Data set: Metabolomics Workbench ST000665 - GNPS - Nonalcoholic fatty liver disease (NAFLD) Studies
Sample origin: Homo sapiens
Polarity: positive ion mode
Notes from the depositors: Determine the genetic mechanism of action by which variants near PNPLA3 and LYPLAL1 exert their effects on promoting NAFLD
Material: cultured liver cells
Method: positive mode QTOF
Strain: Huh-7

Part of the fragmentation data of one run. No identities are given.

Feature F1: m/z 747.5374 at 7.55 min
605.5511:118 606.5526:999

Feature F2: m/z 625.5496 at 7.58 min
59.0627:337 263.2535:20 325.2720:30 327.2827:34 354.2923:20 538.5416:66 590.5248:114 608.5236:33 608.5633:43 625.5445:999

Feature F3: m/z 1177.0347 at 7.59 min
311.2583:351 313.2738:244 339.2895:348 549.4870:301 567.4976:67 575.5011:571 584.5238:475 593.5129:228 610.5379:999 1177.0293:146

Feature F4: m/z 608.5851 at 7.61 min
233.1875:102 309.2411:301 311.2596:218 313.2744:366 339.2900:999 341.3049:535 496.2671:161 552.3337:116 573.4880:877 591.4935:126

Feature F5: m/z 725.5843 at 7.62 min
59.0628:311 542.4780:31 552.3380:48 553.3346:41 605.4342:154 609.3984:98 664.4429:35 665.4592:489 666.4794:35 725.5754:999

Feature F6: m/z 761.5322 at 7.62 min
125.0002:27 184.0741:999 185.0765:162 195.0367:106 619.5635:31 620.5681:443 759.1673:22

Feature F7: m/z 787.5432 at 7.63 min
116.9682:30 124.9994:24 184.0738:999 185.0768:130 195.0365:620 646.5717:35 785.0792:24

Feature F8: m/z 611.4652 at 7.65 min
311.2581:650 312.2619:618 313.2745:195 314.2781:196 337.2744:113 338.2777:139 339.2891:819 340.2926:919 576.5040:999 594.5170:156

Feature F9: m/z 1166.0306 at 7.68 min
311.2578:227 313.2719:186 339.2885:416 572.5249:184 573.5265:183 575.5015:353 576.5078:396 610.5396:894 611.5417:999 1166.0325:310

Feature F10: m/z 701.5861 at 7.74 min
59.0626:220 169.1209:17 184.0711:118 566.5630:32 568.5655:64 619.4783:33 684.5378:35 685.4354:35 699.3263:26 701.5778:999

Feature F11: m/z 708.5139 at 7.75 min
144.1022:38 184.0740:16 439.2018:39 495.2649:172 551.3288:171 565.5652:67 567.5595:31 607.3911:315 663.4514:509 708.5114:999

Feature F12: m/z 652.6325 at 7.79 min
281.2940:54 282.2799:108 299.3063:72 309.3271:71 310.3102:117 327.3374:87 565.5666:999 652.6340:312

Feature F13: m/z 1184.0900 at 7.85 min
565.5653:999 603.4946:342 615.4946:58

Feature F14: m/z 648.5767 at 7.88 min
287.2371:73 301.2537:89 313.2743:999 325.2748:215 327.2904:376 339.2904:356 361.2748:71 375.2897:127 613.5184:402 631.5291:366

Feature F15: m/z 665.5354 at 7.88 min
59.0628:159 282.2808:73 310.3171:93 311.3154:53 341.2954:54 565.5673:173 566.5712:999 630.5432:153 647.6143:73 648.5544:176

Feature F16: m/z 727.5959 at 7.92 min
59.0639:92 295.1945:147 313.2103:31 351.2152:21 551.4282:31 607.4608:340 667.4818:999 668.4897:41 685.5018:34 727.5963:466

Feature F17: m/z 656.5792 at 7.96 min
88.0773:999 281.0181:127 309.0450:224 313.2761:202 549.2886:128 591.3773:414 620.5992:502 621.4242:167 621.5419:124 638.6073:528

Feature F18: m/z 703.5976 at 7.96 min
59.0624:460 86.0982:28 184.0744:999 195.0368:69 668.4849:28 668.5414:35 685.5630:39 686.5679:50 686.6261:50 701.3306:58

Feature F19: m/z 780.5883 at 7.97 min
184.0733:22 203.1803:12 322.3512:8 361.2725:240 420.3264:147 484.2883:20 597.4883:15 639.5649:87 721.4667:36 780.5826:999

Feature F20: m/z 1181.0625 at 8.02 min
313.2739:416 339.2894:253 341.3051:33 551.5026:435 569.5132:64 577.5177:608 586.5388:362 595.5284:147 612.5543:999 1181.0590:232

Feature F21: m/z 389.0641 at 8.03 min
116.9685:301 134.9793:45 152.9892:21 195.0368:999 371.0548:184 389.0663:51

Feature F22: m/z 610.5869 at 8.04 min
270.2452:69 282.2823:124 310.3116:73 311.2602:455 313.2744:157 339.2907:652 341.3090:177 565.5679:557 575.5026:999 593.5179:75

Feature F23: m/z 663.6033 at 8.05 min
271.2422:78 272.2462:71 289.2536:125 290.2565:112 339.2904:986 340.2941:999 363.2905:164 364.2939:200 628.5375:536 646.5488:374

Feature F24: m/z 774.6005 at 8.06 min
184.0741:131 633.5822:999 774.6089:937

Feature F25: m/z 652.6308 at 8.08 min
313.2731:214 314.2759:416 315.2794:249 378.3064:255 379.3095:274 565.5629:205 617.5434:999 634.6119:220 635.5499:550 652.6254:957

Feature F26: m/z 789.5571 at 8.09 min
116.9671:39 124.9995:22 184.0734:999 185.0756:117 195.0362:766 648.5960:57 789.5487:33

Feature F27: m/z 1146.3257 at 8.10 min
281.0503:31 341.0161:28 355.0698:130 371.1011:119 429.0891:113 445.1206:90 503.1082:49 519.1382:20 1111.2844:123 1146.3240:999

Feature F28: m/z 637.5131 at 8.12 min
262.2552:321 313.2751:689 314.2774:596 339.2931:790 363.2894:191 364.2921:227 538.5393:706 602.5194:999 603.5353:739 620.5361:400

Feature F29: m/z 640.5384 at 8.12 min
266.2573:25 314.2786:27 339.2906:449 340.2940:779 341.2971:572 367.3156:22 603.5345:36 604.5381:69 605.5403:999 623.5524:135

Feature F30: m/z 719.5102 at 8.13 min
262.2547:64 321.2110:321 339.2226:47 377.2379:33 578.5223:45 584.5801:26 602.5866:228 620.5990:72 659.4919:418 719.5154:999

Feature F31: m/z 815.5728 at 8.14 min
116.9685:53 184.0741:743 185.0769:90 186.0784:28 195.0369:999 797.6838:20 813.0789:24

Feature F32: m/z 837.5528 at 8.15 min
184.0737:40 217.0178:262 643.5264:999 654.6076:122 778.6016:319 837.5484:250

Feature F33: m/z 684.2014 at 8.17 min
207.0341:22 221.0851:53 267.0022:21 281.0496:36 339.2904:19 341.0186:180 355.0705:122 400.9881:27 429.0862:303 684.1981:999

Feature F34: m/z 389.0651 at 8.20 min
116.9686:300 134.9786:42 195.0366:999 371.0546:192 389.0656:66

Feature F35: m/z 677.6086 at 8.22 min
313.2739:135 314.2762:98 339.2906:384 340.2935:356 353.3052:72 354.3105:93 377.3046:205 378.3090:243 642.5538:999 660.5643:817

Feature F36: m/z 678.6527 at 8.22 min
59.0626:142 314.2820:98 339.2935:173 340.2921:265 341.2952:138 378.3053:212 379.3074:137 643.5564:599 661.5657:610 678.6464:999

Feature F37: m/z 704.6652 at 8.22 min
59.0623:131 111.0921:13 184.0734:103 185.0746:11 510.4850:18 628.6243:15 631.5184:26 687.5701:11 702.4115:21 704.6635:999

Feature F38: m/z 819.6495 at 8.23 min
184.0734:114 185.0753:43 186.0776:23 634.5820:14 715.5297:21 759.5211:21 760.6066:11 761.5870:185 817.0234:18 819.6549:999

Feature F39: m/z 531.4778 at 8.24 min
57.0768:38 107.0482:256 143.1224:30 149.0591:579 163.1140:95 167.0695:253 195.0393:123 419.3496:679 475.4163:999 531.4712:700

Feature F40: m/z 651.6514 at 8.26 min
59.0630:372 309.3278:21 310.3100:45 327.3372:25 341.3059:35 342.3091:37 593.5968:191 616.5366:33 649.5619:26 651.6475:999

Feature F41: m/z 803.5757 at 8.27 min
116.9682:53 184.0738:652 185.0768:150 186.0765:38 195.0359:999 196.0368:23 593.5984:26 661.6027:24 662.6114:51 785.6774:39

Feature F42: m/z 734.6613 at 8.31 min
88.0771:170 100.1129:363 184.0741:909 593.5869:763 599.5895:63 616.6107:68 617.5996:422 635.6173:93 674.5081:59 734.6521:999

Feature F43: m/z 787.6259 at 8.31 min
116.9683:64 184.0735:149 195.0363:834 593.5960:99 787.6234:999

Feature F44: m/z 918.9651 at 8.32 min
184.0738:139 326.3776:999 836.6758:22 918.9691:501

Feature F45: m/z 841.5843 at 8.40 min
116.9681:28 184.0737:999 195.0361:536 700.6308:29 823.7035:67

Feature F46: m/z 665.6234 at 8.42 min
271.2431:105 272.2463:96 289.2535:184 290.2563:160 341.3060:970 342.3097:999 363.2904:188 364.2936:231 630.5543:546 648.5642:274

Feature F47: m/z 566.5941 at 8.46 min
281.2948:186 282.2799:999 283.2826:737 299.3070:234 300.3095:226 309.3271:205 310.3133:982 311.3133:915 327.3378:236 328.3406:261

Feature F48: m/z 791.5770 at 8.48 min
116.9688:54 184.0726:137 185.0754:25 195.0363:999 650.5215:31 650.6116:40 733.5598:55

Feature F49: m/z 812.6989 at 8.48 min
184.0728:312 264.2682:262 282.2784:23 602.6193:31 614.6205:126 616.6410:23 632.6314:490 650.6441:62 794.6851:999

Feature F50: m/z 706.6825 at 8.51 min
59.0629:200 184.0733:28 264.2686:14 607.6115:7 612.6144:7 630.6172:61 648.6403:9 689.5912:10 704.4198:6 706.6807:999

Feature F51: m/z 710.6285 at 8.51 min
59.0623:10 88.0772:258 100.1118:12 264.2663:35 265.2692:17 604.6031:31 605.6083:143 623.6145:42 675.5792:13 710.6249:999

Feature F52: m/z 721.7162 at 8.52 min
264.2692:224 321.2115:199 323.2260:67 377.2356:47 580.5381:35 586.5940:84 604.6026:999 622.6111:319 661.5067:378 721.7189:143

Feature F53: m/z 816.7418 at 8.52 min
116.9681:29 124.9998:30 184.0738:999 185.0764:208 195.0364:423 636.6555:25 654.6672:38 675.6254:28 798.6921:79 814.0829:50

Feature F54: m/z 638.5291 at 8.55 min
264.2700:34 270.2430:38 310.3094:70 313.2721:40 327.3341:44 339.2878:999 539.5519:30 593.5930:234 603.5316:968 621.5382:91

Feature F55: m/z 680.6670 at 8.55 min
59.0629:216 381.2989:63 409.3310:49 575.5072:40 593.5958:53 604.6010:47 645.5691:106 663.4499:112 663.5825:51 680.6628:999

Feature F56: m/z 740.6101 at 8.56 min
311.2325:100 385.2739:231 391.3163:144 395.3510:999 467.3706:335 599.4831:105 599.5035:414 705.5751:398 723.5674:218 723.6015:475

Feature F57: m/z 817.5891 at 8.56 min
116.9680:56 184.0734:505 185.0765:109 186.0775:31 195.0365:999 196.0400:41 676.6301:39

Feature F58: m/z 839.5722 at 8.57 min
184.0731:44 217.0175:366 644.5951:27 645.5407:999 656.6146:34 780.6096:149 839.5652:545

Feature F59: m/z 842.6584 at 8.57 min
116.9681:65 184.0735:304 185.0772:29 195.0363:999 630.6179:55 784.5825:23

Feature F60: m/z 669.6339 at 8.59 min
340.2930:173 341.2958:191 342.2999:98 367.3199:65 368.3229:170 369.3268:187 370.3328:97 632.5642:68 634.5761:999 652.5908:88

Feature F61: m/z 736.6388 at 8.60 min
88.0768:244 100.1128:138 262.2551:189 263.2566:108 613.6092:124 630.6188:137 631.6211:999 637.6323:98 649.6317:294 676.4901:93

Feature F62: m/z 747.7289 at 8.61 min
262.2540:209 264.2691:32 280.2650:30 612.6105:86 630.6190:999 648.6317:302 687.5283:35 747.7347:190

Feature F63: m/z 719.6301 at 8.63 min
184.0705:146 578.5028:216 578.5296:503 604.5287:198 614.6279:148 632.6313:999 656.6354:252 684.5903:275 702.6065:246 719.6241:860

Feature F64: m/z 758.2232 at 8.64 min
184.0731:65 221.0840:42 281.0520:169 326.9671:20 341.0190:85 355.0702:52 415.0382:60 429.0895:105 503.1065:133 758.2208:999

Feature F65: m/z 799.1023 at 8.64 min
59.0623:23 184.0757:23 217.0179:654 393.0375:31 411.0457:999 587.0576:71 605.0749:314 799.1053:180

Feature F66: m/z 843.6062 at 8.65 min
116.9680:58 184.0733:141 195.0367:999 196.0395:112 631.6223:37

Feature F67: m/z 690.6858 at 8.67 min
59.0623:117 262.2519:103 297.2557:65 315.2675:100 339.2872:79 341.3032:999 369.3361:270 389.3063:99 655.5665:459 673.5716:351

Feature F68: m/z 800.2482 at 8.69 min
184.0724:188 195.0345:148 217.0174:826 218.0217:339 394.0386:68 411.0458:942 412.0483:999 605.0726:174 606.0764:491 800.2452:290

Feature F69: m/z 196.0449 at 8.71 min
88.9377:196 89.9394:53 113.9505:172 114.9526:71 115.9549:85 116.9681:999 117.9715:914 134.9786:58 135.9816:56 154.9780:152

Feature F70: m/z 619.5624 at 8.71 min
250.2529:343 251.2565:193 252.2692:93 264.2690:999 265.2721:703 279.2852:81 282.2798:128 283.2833:90 589.6068:176 601.6086:367

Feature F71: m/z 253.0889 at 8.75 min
59.0633:451 88.9367:29 114.9522:31 116.9681:777 134.9789:63 152.9897:33 195.0367:999 253.0914:93

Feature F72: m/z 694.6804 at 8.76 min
59.0625:210 341.3051:46 342.3080:54 392.3216:45 393.3269:35 579.5303:260 618.6122:54 659.5871:183 677.5961:96 694.6790:999

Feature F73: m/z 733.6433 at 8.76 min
59.0622:230 125.0012:20 184.0731:985 185.0762:149 195.0352:25 539.5188:20 733.6407:999

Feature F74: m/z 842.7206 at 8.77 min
116.9683:42 184.0733:510 195.0359:589 292.3016:90 293.3037:89 644.6597:76 661.6656:100 662.6699:300 701.6395:281 824.7221:999

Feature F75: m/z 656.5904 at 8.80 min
340.2975:45 355.2926:55 383.3162:513 411.3481:153 439.3792:65 495.4355:63 523.4696:154 551.5016:235 621.5730:336 656.5887:999

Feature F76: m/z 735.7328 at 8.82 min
59.0626:32 184.0738:332 185.0779:83 250.2529:192 264.2677:97 268.2663:57 600.6103:76 618.6198:999 636.6300:329 636.6628:34

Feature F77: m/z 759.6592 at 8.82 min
59.0626:168 116.9659:118 184.0731:919 185.0776:139 195.0358:999 237.0826:295 238.0881:59 523.5967:124 565.5612:81 759.6611:813

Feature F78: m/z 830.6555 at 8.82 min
116.9688:43 184.0741:999 185.0768:138 195.0367:593 618.6330:49 688.6262:48 689.6428:582 770.5918:44 812.7264:43 828.0681:44

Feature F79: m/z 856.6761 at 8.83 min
184.0742:44 195.0368:134 662.5452:28 714.6518:43 715.6482:388 761.4996:95 773.5262:41 773.5679:23 791.5593:56 856.6705:999

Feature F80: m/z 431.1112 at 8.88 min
116.9684:175 134.9777:34 152.9890:26 195.0358:761 237.0828:999 431.1129:79

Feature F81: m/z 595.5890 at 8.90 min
59.0627:204 282.2780:14 309.3264:9 310.3243:17 311.3162:31 312.3131:15 401.1924:15 536.5808:68 537.5751:261 595.5971:999

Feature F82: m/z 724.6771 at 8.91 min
83.0871:25 100.1129:333 407.3636:77 425.3772:58 633.6387:28 664.5115:24 664.5346:28 689.6212:77 707.4995:29 724.6745:999

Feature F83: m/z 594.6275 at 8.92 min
59.0628:343 309.3246:164 310.3136:472 311.3146:444 327.3381:123 328.3430:132 536.5760:999 576.5593:35 576.6082:36 592.7344:38

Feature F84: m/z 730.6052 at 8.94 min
100.1116:34 116.9670:39 184.0755:199 195.0355:662 536.5751:317 536.6049:35 648.5676:67 670.5339:23 672.6294:224 730.6060:999

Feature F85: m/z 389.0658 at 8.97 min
116.9685:300 134.9784:41 152.9896:20 195.0365:999 371.0542:189 389.0647:57

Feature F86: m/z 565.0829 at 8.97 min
116.9682:38 195.0362:264 268.9511:34 282.2789:44 310.3107:40 310.9990:54 329.0073:129 353.0455:37 371.0550:999 565.0845:93

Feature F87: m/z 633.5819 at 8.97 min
252.2691:99 253.2731:63 264.2693:999 265.2726:748 282.2800:159 283.2827:132 369.3897:37 603.6276:93 615.6257:390 631.6013:28

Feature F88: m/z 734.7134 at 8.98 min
59.0630:116 184.0736:727 185.0783:49 463.3807:85 491.4133:40 547.4745:65 635.6464:225 674.6312:41 699.6163:53 734.7150:999

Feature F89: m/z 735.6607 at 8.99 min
59.0628:195 184.0737:156 185.0764:37 464.3836:20 548.4831:23 610.2703:14 636.6580:67 659.6638:13 733.3457:13 735.6545:999

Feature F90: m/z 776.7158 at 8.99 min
100.1129:226 184.0729:103 591.5303:21 641.6508:27 658.6584:46 659.6525:166 677.6630:64 716.5530:42 716.5892:21 776.7074:999

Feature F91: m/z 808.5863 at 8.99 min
184.0724:90 432.3507:96 535.4380:66 537.4565:45 577.5151:48 625.5173:56 748.6122:969 749.5117:68 749.6221:48 808.5845:999

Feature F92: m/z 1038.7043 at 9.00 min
116.9673:23 195.0365:559 371.0546:784 389.0635:999 689.6437:50 844.6833:162 1038.7118:161

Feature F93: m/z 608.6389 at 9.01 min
240.2681:48 258.2795:11 268.3007:172 286.3103:28 340.3561:65 368.3919:22 550.5927:11 573.4825:12 590.6227:245 608.6326:999

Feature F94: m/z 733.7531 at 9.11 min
184.0732:772 185.0769:133 195.0375:41 266.2840:92 368.3893:44 539.5589:42 616.6362:189 634.6478:999 716.6231:36 733.7606:138

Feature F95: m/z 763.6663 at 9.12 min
59.0627:43 184.0739:126 185.0766:29 264.2691:46 278.2852:130 292.3005:40 628.6392:80 646.6485:999 658.6503:29 664.6633:266

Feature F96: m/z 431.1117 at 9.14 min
116.9677:168 134.9778:44 195.0359:706 237.0834:999 431.1101:85

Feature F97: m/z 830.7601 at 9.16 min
59.0622:44 184.0734:999 452.5134:41 547.4687:130 689.6421:926 828.0612:54

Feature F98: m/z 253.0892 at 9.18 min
59.0629:490 88.9373:35 114.9526:25 116.9682:816 134.9783:65 152.9886:28 195.0363:999 253.0889:104

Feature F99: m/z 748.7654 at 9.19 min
184.0724:152 393.4133:51 411.4279:50 423.3651:51 477.3847:48 649.6603:999 713.6266:66 730.6910:67 731.6310:67 731.6522:55

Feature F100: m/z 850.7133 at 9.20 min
467.3350:29 551.4313:137 563.5023:23 575.5020:412 577.5147:84 579.4639:152 703.5437:21 815.7107:34 833.6917:67 850.7141:999

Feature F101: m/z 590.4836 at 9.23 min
116.9685:52 195.0358:441 237.0833:999 354.4081:466 396.0779:34 590.4880:410

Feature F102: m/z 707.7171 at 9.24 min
184.0723:193 360.3545:514 369.3510:172 370.3566:219 384.3306:123 407.3674:145 425.3735:481 640.6282:999 649.6508:120 707.7176:822

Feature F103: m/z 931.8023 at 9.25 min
59.0624:41 576.5052:27 578.5218:39 632.4964:37 871.5859:28 873.7040:137 873.7381:40 896.7518:35 914.7387:23 931.7966:999

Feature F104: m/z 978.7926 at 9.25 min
184.0758:57 680.6217:82 784.5541:55 784.5877:349 861.6830:54 925.7871:59 943.5640:46 943.7250:60 943.7826:69 978.7913:999

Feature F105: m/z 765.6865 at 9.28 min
59.0625:53 292.2999:57 580.5352:55 660.6639:254 666.6652:42 678.6748:80 680.6207:999 683.6292:72 703.6087:99 765.6829:506

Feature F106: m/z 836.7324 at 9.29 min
523.4697:58 537.4495:193 549.4848:307 551.5026:104 563.4658:437 565.4820:262 577.5154:127 591.4969:147 819.7050:113 836.7283:999

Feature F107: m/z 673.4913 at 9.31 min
358.3373:162 425.3901:27 427.4016:35 479.5312:35 635.5978:37 636.6064:25 637.6229:37 638.6094:999 656.6337:80 673.4990:28

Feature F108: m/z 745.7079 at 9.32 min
88.0769:279 195.0361:29 354.4084:79 355.4153:51 550.6258:108 551.6305:692 604.5330:58 745.7021:999

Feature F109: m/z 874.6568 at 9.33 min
184.0734:60 195.0364:190 196.0384:42 217.0183:539 575.5048:35 603.5280:34 680.6186:999 757.7314:29 839.6947:22 857.7213:23

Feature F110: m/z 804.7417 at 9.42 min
59.0632:226 100.1127:260 184.0731:999 609.6732:119 610.6763:723 621.4825:98 745.4719:80 802.0929:49

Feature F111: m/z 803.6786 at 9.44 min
59.0628:86 184.0746:38 577.5996:14 608.6628:66 609.6713:497 662.6249:22 743.5696:14 743.6343:18 785.7460:70 803.6754:999

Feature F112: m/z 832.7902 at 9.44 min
59.0622:49 184.0730:56 521.4584:140 535.4904:37 547.4728:64 549.4852:565 575.5100:44 815.6853:96 815.7333:48 832.7778:999

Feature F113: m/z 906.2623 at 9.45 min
59.0623:113 281.0521:60 341.0192:75 355.0717:142 429.0844:158 429.1028:45 577.5182:59 589.5238:51 603.5328:73 906.2565:999

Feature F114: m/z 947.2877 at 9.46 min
59.0631:65 100.1131:87 354.4089:196 577.5096:26 606.5297:21 753.6518:78 862.6090:37 887.5840:32 929.7204:26 947.2825:999

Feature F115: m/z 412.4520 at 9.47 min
100.1134:55 217.0173:134 218.0191:148 232.9827:139 293.0044:112 300.3262:731 338.3736:66 352.0439:60 356.3867:999 412.4518:940

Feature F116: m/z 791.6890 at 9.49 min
59.0620:60 184.0726:87 520.4332:74 522.5201:64 650.5166:109 692.6887:75 731.6038:84 733.5588:59 774.7316:198 791.6827:999

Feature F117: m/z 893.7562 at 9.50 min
575.5003:70 576.5056:152 577.5214:30 578.5184:64 602.5206:37 603.5382:54 604.5369:148 858.7618:198 876.7730:51 893.7478:999

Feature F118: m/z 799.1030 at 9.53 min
217.0174:588 393.0370:30 411.0462:999 587.0662:45 605.0733:345 799.0997:169
